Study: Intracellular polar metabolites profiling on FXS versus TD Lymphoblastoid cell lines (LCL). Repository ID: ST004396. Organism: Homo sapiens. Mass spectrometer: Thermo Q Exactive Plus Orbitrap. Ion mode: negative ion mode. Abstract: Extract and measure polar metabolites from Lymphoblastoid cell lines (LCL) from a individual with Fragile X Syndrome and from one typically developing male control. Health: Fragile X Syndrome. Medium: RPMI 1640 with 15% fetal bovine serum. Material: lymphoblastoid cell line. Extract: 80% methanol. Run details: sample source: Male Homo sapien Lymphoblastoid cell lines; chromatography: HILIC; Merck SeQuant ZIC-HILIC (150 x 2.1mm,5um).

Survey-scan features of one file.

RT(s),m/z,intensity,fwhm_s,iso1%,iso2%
8,134.894,2.2e5,10,-,-
9,143.915,2.9e5,46,-,-
9,80.964,2.8e5,7,-,-
9,137.939,4.2e4,10,-,-
9,144.915,4.1e4,41,-,-
12,105.045,2.6e5,6,-,-
14,95.060,3.8e4,9,-,-
15,84.008,4.1e5,9,-,-
17,118.040,3.8e5,7,-,-
17,105.045,3.7e5,39,-,-
17,123.055,3.3e5,25,-,-
17,138.066,1.6e5,12,-,-
17,148.061,5.4e4,13,-,-
17,173.118,3.9e4,55,-,-
17,172.070,3.7e4,7,-,-
22,73.028,3.7e5,6,-,-
24,151.039,3.8e4,61,-,-
25,138.066,1.9e5,10,-,-
30,114.018,2.8e5,29,-,-
30,107.036,6.5e4,7,-,-
30,169.051,4.3e4,12,-,-
30,154.061,4.1e4,10,-,-
34,122.031,5.6e4,99,-,-
36,86.023,2.7e5,20,-,-
36,123.030,3.9e4,26,-,-
36,139.006,3.8e4,6,-,-
40,118.040,3.0e5,28,-,-
40,196.062,4.8e4,9,-,-
40,111.008,4.1e4,106,-,-
40,185.046,4.1e4,25,-,-
40,92.032,3.7e4,13,-,-
41,73.028,4.1e5,7,-,-
41,164.065,4.1e4,7,-,-
41,180.077,4.0e4,10,-,-
41,172.070,3.9e4,9,-,-
47,183.138,4.6e4,112,-,-
51,138.066,2.2e5,12,-,-
51,100.998,5.0e4,16,-,-
57,86.023,3.8e5,68,-,-
57,105.045,3.5e5,10,-,-
